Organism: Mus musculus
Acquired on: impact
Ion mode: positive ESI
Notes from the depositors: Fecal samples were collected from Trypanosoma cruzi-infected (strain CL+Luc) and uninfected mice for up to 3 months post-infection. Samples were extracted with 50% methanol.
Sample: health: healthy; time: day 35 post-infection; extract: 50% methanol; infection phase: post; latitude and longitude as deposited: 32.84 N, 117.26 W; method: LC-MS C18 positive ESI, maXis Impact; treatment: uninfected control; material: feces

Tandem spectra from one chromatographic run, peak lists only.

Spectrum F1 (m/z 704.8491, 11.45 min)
Product m/z,RA
447.2938,100
438.2886,92
679.4597,90
467.3105,81
621.4158,80
409.2680,75
563.3757,74
505.3337,74
389.2519,70
496.3304,66
117.0952,59
380.2465,54
175.1359,51
525.3519,49
467.8123,42
680.4629,39
438.7911,38
186.1270,37
409.7703,33
496.8304,32
233.1776,31
554.3719,31
351.2268,31
525.8544,30
313.2004,30
157.1259,28
622.4216,27
331.2116,26
371.2429,26
448.2956,25
380.7492,25
564.3804,24
157.1080,24
506.3363,24
115.0800,23
554.8739,21

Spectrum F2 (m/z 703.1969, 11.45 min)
Product m/z,RA
679.4602,100
438.2898,98
447.2927,95
467.3095,94
409.2687,89
621.4165,79
496.3304,78
505.3337,77
389.2527,74
380.2465,68
563.3757,64
117.0952,61
525.3517,59
175.1363,50
438.7890,46
554.3726,44
186.1274,42
467.8114,42
496.8313,41
351.2252,35
409.7707,34
371.2422,34
233.1771,33
583.3928,32
700.4692,30
525.8519,30
313.2008,30
680.4636,29
700.2136,27
622.4215,25
612.4150,25
157.1263,24
380.7484,23
331.2108,23
99.0851,22
554.8729,22

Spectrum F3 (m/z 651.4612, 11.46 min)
Product m/z,RA
649.4203,100
175.1368,89
511.3403,83
402.2581,82
496.3258,81
525.3521,78
533.3382,78
467.8105,76
424.2738,75
496.8343,72
446.7867,70
526.3458,64
460.2972,63
554.3745,62
505.3277,60
432.2717,60
396.2511,59
99.0868,59
490.3163,59
467.3122,58
475.3101,58
117.0960,56
649.1884,56
133.0899,56
648.4352,56
649.6768,55
639.3958,55
541.3501,54
576.3836,54
388.2498,52
489.8170,52
584.3859,52
540.3592,52
409.2702,52
570.3817,51

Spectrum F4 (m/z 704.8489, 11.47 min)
Product m/z,RA
447.2946,100
679.4609,96
467.3106,94
438.2899,91
505.3355,87
621.4193,84
563.3778,83
409.2692,72
117.0955,65
389.2528,65
496.3316,63
380.2478,53
525.3514,53
175.1362,49
554.3736,43
496.8337,43
467.8111,41
438.7908,41
186.1284,37
680.4647,35
525.8531,35
409.7719,32
351.2266,28
622.4219,28
371.2439,28
380.7499,27
233.1782,27
448.2979,26
313.2010,25
331.2107,25
157.1255,25
157.1075,23
564.3792,23
583.3954,22
99.0846,22
554.8752,21

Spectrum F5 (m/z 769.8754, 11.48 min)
Product m/z,RA
117.0956,100
504.3282,90
467.3097,90
175.1378,83
446.2863,81
563.3781,76
533.3504,74
475.3087,74
417.2678,73
496.3312,73
505.3337,69
737.5010,68
99.0858,68
388.2470,67
405.2457,65
389.2522,64
447.2911,63
679.4640,62
504.8311,61
753.4954,60
157.1241,59
467.8110,56
233.1776,55
621.4170,55
721.4936,54
115.0799,54
409.2724,53
431.2823,53
562.3728,53
380.2465,52
347.2061,51
591.3909,51
706.1512,51
562.8717,51
525.3539,50
521.3287,50

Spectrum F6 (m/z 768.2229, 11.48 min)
Product m/z,RA
117.0954,100
175.1365,76
679.4604,59
721.1611,57
475.3071,56
505.3334,56
720.8270,55
409.2709,52
447.2927,52
504.3296,51
467.3135,50
157.1260,49
621.4177,48
446.2874,48
233.1773,47
737.4990,46
438.2887,45
533.3486,45
405.2471,44
417.2672,42
563.3785,41
695.4591,38
115.0794,37
496.3331,37
388.2502,37
753.4935,36
721.4932,34
87.0493,34
99.0858,33
562.3730,33
402.2628,33
463.2890,32
591.3948,32
706.4887,31
637.4171,31
738.5011,30

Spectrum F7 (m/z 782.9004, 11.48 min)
Product m/z,RA
117.0952,100
497.3218,88
468.2994,88
439.2821,68
410.2610,68
737.4996,67
679.4604,66
409.2697,65
157.1247,61
438.2880,58
555.3655,56
99.0869,54
380.2437,53
175.1364,53
526.3456,53
496.3316,53
525.3516,52
389.2530,52
467.3119,52
584.3874,48
391.2303,48
381.2364,48
115.0786,46
706.4816,46
186.1277,46
447.2896,44
621.4177,43
739.4832,43
177.1173,42
438.7924,39
681.4426,39
563.3820,39
313.1990,38
554.3726,38
507.3121,36
352.2198,35

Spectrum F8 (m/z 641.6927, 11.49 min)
Product m/z,RA
403.2524,100
431.2847,87
432.2700,69
504.3260,65
540.3531,65
540.8578,65
468.3039,63
482.3144,63
549.3587,63
117.0977,62
519.3304,60
453.2949,59
621.4094,59
547.3655,58
490.3171,58
554.3754,58
584.3851,58
467.3023,57
475.3062,56
433.2817,55
133.0907,54
402.2680,54
374.2287,53
533.3477,52
569.3760,52
511.3378,51
381.2450,51
497.3266,49
447.2901,49
424.2767,49
446.2886,49

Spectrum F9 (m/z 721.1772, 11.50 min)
Product m/z,RA
460.3022,100
402.2619,97
447.2946,97
489.3232,95
467.3104,95
679.4603,91
431.2823,90
518.3447,88
438.2896,88
505.3348,87
117.0957,87
563.3755,81
409.2700,80
496.3329,78
433.2788,75
621.4175,75
665.4440,69
389.2518,66
380.2493,65
175.1371,63
375.2377,63
186.1278,59
431.7867,59
491.3207,58
460.8034,58
525.3527,57
489.8248,56
549.3624,54
607.4034,54
547.3646,54
373.2406,51
518.8495,49
438.7892,47
496.8336,47
99.0851,46
233.1789,45

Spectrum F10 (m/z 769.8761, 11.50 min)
Product m/z,RA
117.0957,100
475.3080,93
447.2945,82
467.3110,78
533.3497,73
438.2889,69
505.3336,69
446.2852,68
504.3293,68
679.4603,67
417.2649,62
563.3788,62
99.0853,61
389.2514,60
175.1372,59
409.2687,57
737.5042,57
562.3707,54
621.4173,53
706.1542,53
463.2878,52
720.8262,51
405.2483,51
591.3936,51
388.2435,49
380.2468,48
753.4905,48
475.8087,48
706.4871,48
721.1615,46
359.2253,45
695.4554,44
496.3321,44
157.1255,43
438.7924,43
637.4163,42

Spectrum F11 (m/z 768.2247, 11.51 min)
Product m/z,RA
117.0950,100
175.1364,75
438.2925,73
467.3105,61
496.3333,60
505.3339,59
447.2923,58
533.3489,55
475.3077,53
737.5007,53
504.3309,52
99.0847,52
563.3784,50
388.2459,50
721.1633,50
679.4615,49
389.2514,48
621.4185,48
233.1760,47
446.2861,47
157.1269,46
417.2648,45
347.2061,43
562.3729,42
753.4937,41
720.8270,41
405.2480,40
591.3925,40
695.4536,39
554.3721,38
637.4189,38
738.5059,37
721.4873,37
525.3553,36
463.2874,36
380.2464,35

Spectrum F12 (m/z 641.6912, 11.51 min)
Product m/z,RA
496.3371,100
540.3597,87
117.0960,77
525.3537,71
409.2653,68
431.2801,64
402.2622,62
570.3735,59
389.2521,57
395.2492,56
526.3414,56
467.3096,54
438.2932,54
482.3151,54
446.2905,53
518.3377,53
373.2408,52
541.3470,52
475.3101,50
433.2798,49
519.3244,48
402.7614,47
447.2865,47
621.4126,47
489.3271,46
507.3193,46
432.2707,45
605.4028,45
593.3839,45
497.3247,44
505.3330,44

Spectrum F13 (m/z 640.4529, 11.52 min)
Product m/z,RA
453.3003,100
525.3465,80
489.3224,79
431.2775,74
87.0478,72
496.3363,69
403.2538,68
638.4200,64
447.2919,63
569.3792,62
409.2631,61
621.4031,61
505.3231,57
482.3161,56
584.8859,55
475.3049,54
526.3392,54
540.3568,53
402.2651,52
157.1263,51
115.0794,50
467.3117,48
468.3098,47
389.2516,47
563.3811,47
431.7756,47
562.3694,46
133.0882,46
548.8527,45
380.2481,45
638.1752,45
593.3851,44

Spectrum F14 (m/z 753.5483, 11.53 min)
Product m/z,RA
706.4832,100
706.1503,87
117.0953,68
706.8203,60
453.2955,53
621.4156,45
175.1362,44
707.1556,43
419.2636,43
511.3400,41
99.0852,40
424.2739,39
482.3181,38
438.2888,37
540.3566,37
737.5016,37
380.2493,35
447.2927,35
679.4595,35
467.3120,35
709.4739,35
593.3865,33
409.2681,33
233.1753,33
505.3332,32
157.1264,32
395.2527,30
496.3305,29
535.3445,29
750.5188,29
563.3748,29
477.3031,28
361.2216,27
389.2540,26
115.0795,26
438.7907,26

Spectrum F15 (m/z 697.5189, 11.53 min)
Product m/z,RA
447.2916,100
409.2692,99
505.3362,79
389.2521,75
496.3304,75
467.3087,74
438.2899,74
117.0952,73
175.1360,68
679.4574,61
621.4153,55
563.3725,52
525.3509,51
380.2496,48
233.1757,41
438.7917,38
313.1982,37
157.1260,37
467.8112,37
371.2441,34
496.8355,32
115.0801,30
409.7700,30
525.8562,29
342.2215,24
99.0852,24
554.3719,24
351.2272,23
157.1102,23
622.4235,23
695.4780,21
583.3951,21
448.2943,21
186.1281,21
487.3224,21
695.2245,20

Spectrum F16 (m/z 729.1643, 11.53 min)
Product m/z,RA
706.4858,100
706.1515,88
706.8208,66
707.1552,33
707.4878,13
725.8335,12
726.1644,11
725.4915,10
726.4961,7
707.8262,4

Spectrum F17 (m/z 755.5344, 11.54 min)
Product m/z,RA
706.4856,100
706.1495,95
482.3160,93
447.2950,87
706.8201,85
438.2891,79
453.2937,77
496.3345,70
511.3369,68
409.2701,67
467.3083,63
737.5043,62
424.2749,61
505.3370,57
380.2466,57
540.3542,57
569.3791,57
419.2633,56
389.2515,55
679.4639,55
117.0959,55
175.1357,54
525.3522,52
511.8396,52
157.1266,51
366.2321,46
395.2527,46
651.4270,45
563.3760,44
709.4656,44
186.1281,42
361.2211,41
535.3446,41
621.4197,39
554.3744,39
424.7770,36

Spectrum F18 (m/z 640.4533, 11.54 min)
Product m/z,RA
460.3070,100
424.2757,96
431.2794,91
117.0956,88
525.3532,83
496.8394,71
438.2889,70
467.8070,68
570.3744,66
87.0490,64
549.3549,64
99.0863,64
592.3762,63
467.3129,62
482.8227,62
583.8889,62
447.2802,59
402.2571,58
505.3283,58
418.2558,57
583.3929,57
511.3339,56
380.2511,55
497.3227,55
496.3275,55
504.3234,55
466.3025,54
389.2375,54
555.3638,54
554.3744,54
563.3717,53
599.3917,53

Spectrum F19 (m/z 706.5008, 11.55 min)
Product m/z,RA
438.2908,100
467.3109,99
447.2951,89
679.4623,87
496.3322,83
409.2702,81
621.4199,81
505.3371,74
389.2535,70
563.3785,63
380.2484,59
525.3528,57
117.0956,55
496.8338,49
467.8135,48
554.3740,45
438.7916,44
175.1366,38
409.7711,36
351.2283,35
525.8534,35
680.4663,33
186.1281,32
583.3940,31
313.2013,30
157.1079,29
371.2430,29
554.8751,25
622.4226,25
564.3801,25
331.2113,24
506.3404,23
380.7510,22
448.2972,22
233.1780,20
99.0852,20

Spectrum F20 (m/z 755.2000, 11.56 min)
Product m/z,RA
706.4867,100
482.3175,75
467.3120,74
453.2973,74
706.1531,71
424.2764,70
117.0960,63
511.3402,62
409.2708,60
438.2905,60
447.2951,59
737.5032,51
540.3578,50
706.8225,50
175.1371,49
389.2534,48
395.2551,47
496.3314,47
709.4693,46
569.3775,46
679.4604,46
419.2641,46
563.3764,43
621.4174,43
482.8177,41
157.1256,39
505.3391,39
525.3519,38
477.3044,38
99.0859,36
233.1779,36
535.3478,34
366.2317,33
511.8398,33
598.4048,33
438.7929,32

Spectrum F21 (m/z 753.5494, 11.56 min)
Product m/z,RA
706.4875,100
706.1536,91
117.0954,69
511.3373,68
453.2955,67
424.2757,62
395.2544,62
438.2915,62
419.2626,60
409.2669,58
737.5027,58
467.3110,56
175.1362,56
706.8237,53
482.3134,52
505.3377,52
447.2939,50
496.3330,49
389.2526,46
115.0802,44
540.3580,44
563.3770,43
651.4324,43
709.4711,43
569.3769,42
621.4178,41
679.4604,41
380.2517,39
477.3061,36
482.8165,35
157.1277,35
598.4030,33
233.1780,33
707.1548,32
540.8591,31
99.0858,31

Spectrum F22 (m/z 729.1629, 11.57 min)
Product m/z,RA
706.4869,100
706.1533,93
706.8214,67
707.1575,38
725.8318,31
725.4985,22
726.1691,22
707.4898,14
726.5007,9
726.8342,5
727.4791,4

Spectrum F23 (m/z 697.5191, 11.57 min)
Product m/z,RA
447.2941,100
438.2895,94
467.3132,82
409.2708,74
505.3365,72
389.2517,70
380.2502,63
117.0954,62
621.4215,61
175.1366,60
525.3543,57
679.4585,57
563.3733,54
496.3306,54
496.8333,53
233.1787,53
438.7911,53
467.8167,50
695.2356,41
351.2279,38
554.3739,38
157.1259,37
115.0804,33
331.2115,30
506.3380,29
409.7707,29
186.1279,28
313.1966,27
525.8567,26
157.1095,24
371.2432,24
429.2849,23
695.4766,22
137.1119,22
99.0852,22
448.3000,21

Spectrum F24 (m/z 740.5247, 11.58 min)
Product m/z,RA
721.1642,100
720.8297,88
737.5039,70
447.2965,62
721.4995,59
467.3092,57
460.3053,56
489.3218,56
402.2617,55
409.2715,54
117.0958,53
496.3334,51
431.2860,49
438.2922,47
433.2797,46
505.3378,45
518.3471,43
621.4173,42
175.1381,42
554.3777,41
563.3797,39
679.4637,39
723.4892,37
99.0854,37
186.1287,37
460.8055,34
389.2527,34
607.4019,33
665.4473,32
547.3647,32
373.2434,32
525.3492,31
496.8377,31
491.3215,30
313.2014,30
380.2510,30

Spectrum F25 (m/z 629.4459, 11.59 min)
Product m/z,RA
373.2423,100
226.9524,98
158.9682,95
409.2727,85
519.3476,84
409.7728,83
482.3115,83
554.3785,81
518.3428,80
496.3331,79
431.2790,77
460.7946,70
548.3563,70
490.3130,67
489.3192,67
563.3785,66
117.0964,62
504.3341,62
460.3106,59
525.3496,58
607.4085,57
453.2986,57
627.4291,57
547.3656,56
402.2562,55
454.2935,54
381.2492,53
537.3219,52
424.2712,51
175.1357,50
626.9327,50
570.3688,49
371.2410,48
583.8945,48

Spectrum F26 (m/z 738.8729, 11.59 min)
Product m/z,RA
735.8398,100
735.5020,83
736.1712,73
438.2917,69
720.8295,57
117.0952,54
402.2622,54
447.2955,52
721.1660,47
460.3055,46
467.3113,45
431.2828,45
157.1262,44
736.4991,43
723.4903,42
175.1364,41
621.4136,40
505.3403,38
409.2717,38
375.2370,34
679.4617,32
389.2523,31
554.3838,31
665.4449,31
607.4051,31
380.2508,31
547.3665,30
563.3793,30
491.3225,27
186.1276,26
525.3568,26
736.9981,26
431.7844,25
489.3273,25
433.2773,24
233.1792,24

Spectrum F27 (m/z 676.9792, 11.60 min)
Product m/z,RA
674.6974,100
674.4543,57
674.9562,54
117.0968,50
447.2918,40
675.4518,40
175.1378,39
446.2853,39
497.3260,38
519.3331,37
526.3445,35
541.3524,35
642.4368,32
468.3024,32
504.3335,30
555.3661,30
115.0814,29
381.2448,29
410.2611,28
417.2649,28
554.3708,28
583.3953,28
177.1167,27
505.3275,27
512.3321,27
540.3648,26
489.3282,26
403.2544,24
490.8147,24

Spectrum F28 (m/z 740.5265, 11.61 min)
Product m/z,RA
489.3251,100
409.2696,96
431.2818,95
438.2904,88
460.3039,85
447.2945,75
389.2545,73
402.2629,73
117.0956,72
467.3123,71
505.3368,66
723.4941,64
737.5049,63
380.2497,61
175.1379,60
433.2795,60
621.4200,59
496.3340,58
373.2437,57
491.3217,54
157.1274,53
467.8134,52
518.3464,49
233.1786,49
563.3781,47
431.7810,46
679.4645,46
496.8367,46
525.3550,45
438.7918,44
549.3654,42
720.8311,41
344.2209,41
179.1206,40
547.3630,40
518.8491,39

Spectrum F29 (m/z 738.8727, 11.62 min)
Product m/z,RA
117.0961,100
438.2910,93
735.8364,85
431.2808,70
409.2717,68
505.3356,65
735.5048,64
402.2625,64
489.3232,63
447.2951,63
175.1384,62
433.2782,62
373.2419,61
723.4896,60
380.2498,60
460.3038,57
467.3125,57
563.3787,56
679.4626,56
518.3482,56
496.3357,56
736.4927,54
736.7440,50
621.4211,50
491.3218,50
157.1272,48
736.1788,46
375.2384,46
438.7927,45
549.3652,43
665.4451,42
467.8160,42
576.3852,41
233.1796,41
115.0785,41
186.1298,40

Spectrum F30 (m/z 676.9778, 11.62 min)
Product m/z,RA
675.4512,100
439.2831,93
674.4488,88
674.9559,84
175.1389,84
504.3324,84
577.3746,83
674.6996,82
99.0865,79
417.2652,77
496.3298,73
461.2905,70
526.3480,70
570.3699,69
475.3078,68
554.3777,67
431.2779,66
606.4022,65
584.3896,64
583.3906,64
533.3496,63
584.8889,63
115.0805,62
467.3105,62
410.2602,61
612.4076,60
519.3363,60
555.3635,57
569.3776,57
117.0954,56

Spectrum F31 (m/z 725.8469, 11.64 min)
Product m/z,RA
706.1525,100
706.4873,98
706.8210,55
707.1564,28
438.2891,27
467.3101,27
447.2926,24
409.2700,24
496.3338,23
679.4625,21
389.2549,20
505.3366,18
563.3775,18
525.3529,17
117.0960,16
554.3739,15
380.2498,13
467.8132,13
707.4941,13
722.4916,13
175.1371,12
438.7930,12
621.4192,12
722.2338,12
525.8539,12
496.8345,11
722.1712,11
409.7708,11
583.3966,10
233.1792,9
115.0799,9
87.0489,9
331.2127,9
157.1077,9
680.4647,9
186.1275,9

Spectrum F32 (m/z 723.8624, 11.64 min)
Product m/z,RA
720.8275,100
721.1625,99
721.4980,66
706.1533,42
706.4885,42
721.8321,41
621.4180,18
496.3335,17
467.3103,16
117.0957,16
706.8210,16
389.2533,16
679.4590,15
505.3356,15
438.2935,14
722.2344,14
409.2695,14
380.2471,13
447.2946,13
722.1650,12
467.8132,11
186.1263,10
525.3492,10
563.3760,10
233.1768,10
496.8340,9
583.3964,9
351.2265,9
157.1250,8
157.1098,8
438.7914,8
313.2009,8
554.3746,8
175.1353,7
115.0808,7
680.4629,6

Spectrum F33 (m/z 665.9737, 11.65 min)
Product m/z,RA
663.6954,100
226.9556,69
663.4369,56
663.9434,55
175.1363,48
117.0964,46
525.3559,43
432.2739,41
664.1991,36
158.9685,36
447.2942,34
409.2697,31
468.3022,31
637.4090,30
584.3804,30
133.0903,29
533.3486,28
424.2742,28
504.3292,28
482.3167,27
563.3746,27
439.2832,26
511.3358,26
555.3738,26
591.3938,25
497.3242,25
505.3358,24
548.3588,24
606.3997,24
388.2459,24
467.3166,24
446.2918,24
526.8423,23

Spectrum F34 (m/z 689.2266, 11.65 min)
Product m/z,RA
687.1386,100
686.8008,95
687.4755,56
175.1355,39
467.3136,33
555.3761,30
563.3779,29
583.3977,29
117.0963,28
438.2867,28
505.3322,28
677.9567,27
461.2924,26
548.3626,24
511.3379,23
133.0902,23
447.2899,23
670.2148,22
144.0804,22
621.4231,21
177.1181,21
475.3101,21
540.8582,21
686.4474,20
547.8771,20
527.3478,20
600.3826,20
215.1518,19
554.3703,19
389.2549,19
482.3174,19
599.3922,19
380.2448,19
497.3332,19
504.3307,19

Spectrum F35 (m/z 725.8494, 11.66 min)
Product m/z,RA
706.4848,100
706.1511,90
706.8209,56
467.3094,51
438.2904,50
496.3323,45
409.2679,42
525.3522,39
621.4172,39
679.4573,38
447.2936,38
117.0951,38
389.2522,37
505.3357,36
467.8130,33
380.2488,31
563.3766,29
496.8325,27
175.1362,27
707.1537,26
438.7938,24
554.3712,23
409.7701,19
371.2428,19
680.4631,19
351.2278,18
186.1271,17
87.0496,17
525.8535,16
380.7505,15
313.2021,15
583.3945,14
722.4808,14
342.2195,13
331.2130,13

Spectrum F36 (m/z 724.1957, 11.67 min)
Product m/z,RA
721.1612,100
706.1509,59
721.4940,59
720.8290,56
706.4861,52
467.3109,44
505.3334,41
438.2898,40
409.2685,39
496.3348,38
447.2926,37
621.4171,35
563.3768,35
525.3518,32
679.4621,32
117.0952,29
175.1365,28
380.2484,27
721.8279,27
389.2517,27
706.8196,26
496.8318,25
438.7931,21
722.4856,21
186.1275,20
467.8117,18
554.3744,18
351.2220,17
99.0855,15
157.1248,15
680.4642,14
233.1788,14
722.2284,14
554.8740,13
583.3937,13
380.7518,13

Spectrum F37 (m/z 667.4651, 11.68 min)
Product m/z,RA
665.9568,100
388.2435,46
226.9532,43
504.3300,43
439.2839,41
468.3017,39
475.3090,38
490.3130,38
409.2686,38
554.3732,37
403.2526,37
591.3868,35
410.2611,35
133.0918,34
496.3298,34
417.2657,33
483.3069,33
664.4411,33
504.8292,33
446.2888,32
584.3840,31
359.2263,30
463.2916,30
424.2747,30
540.3568,29
367.2236,29
519.3378,29
613.4054,29
447.2954,29
453.2909,28
497.3220,27
533.3521,27
432.2717,27
562.8742,26
511.3356,25

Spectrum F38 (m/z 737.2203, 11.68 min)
Product m/z,RA
438.2906,100
489.3217,95
117.0951,85
402.2617,83
460.3028,83
496.3306,83
409.2674,79
547.3641,78
518.3434,77
467.3100,77
447.2936,76
679.4603,70
175.1361,69
723.4870,69
431.2822,69
525.3517,60
433.2791,58
505.3356,56
621.4171,54
389.2518,54
563.3782,53
431.7833,52
491.3167,51
380.2497,50
665.4418,50
373.2404,47
607.4009,47
375.2353,46
186.1271,45
549.3636,43
115.0792,42
460.8067,41
576.3825,41
525.8541,38
157.1252,38
467.8108,38

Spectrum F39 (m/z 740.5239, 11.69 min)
Product m/z,RA
431.2799,100
460.3026,92
467.3103,87
489.3211,86
447.2926,86
117.0953,86
496.3291,81
438.2900,80
737.5002,79
402.2601,77
723.4857,73
433.2786,65
175.1361,65
518.3453,63
679.4602,62
505.3357,62
389.2528,61
409.2696,61
375.2356,58
525.3535,57
380.2466,57
549.3593,51
665.4454,51
518.8467,50
467.8132,50
373.2407,50
621.4157,50
157.1259,50
563.3758,50
491.3185,49
547.3602,48
186.1284,48
607.4028,47
489.8259,46
496.8323,45
438.7927,44

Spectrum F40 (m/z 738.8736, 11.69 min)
Product m/z,RA
117.0954,100
467.3113,98
447.2927,97
438.2900,96
736.7356,87
489.3206,86
460.3028,86
496.3297,80
505.3306,79
389.2515,77
402.2594,74
175.1361,73
621.4175,73
723.4838,71
431.2816,70
563.3755,69
409.2692,68
433.2785,67
679.4556,66
736.9919,65
736.4875,63
665.4470,62
547.3613,59
491.3208,56
607.4003,55
518.3445,54
737.2385,51
233.1765,51
373.2398,51
375.2377,50
525.3519,49
576.3855,47
549.3596,46
460.8061,45
554.3713,43
351.2264,41
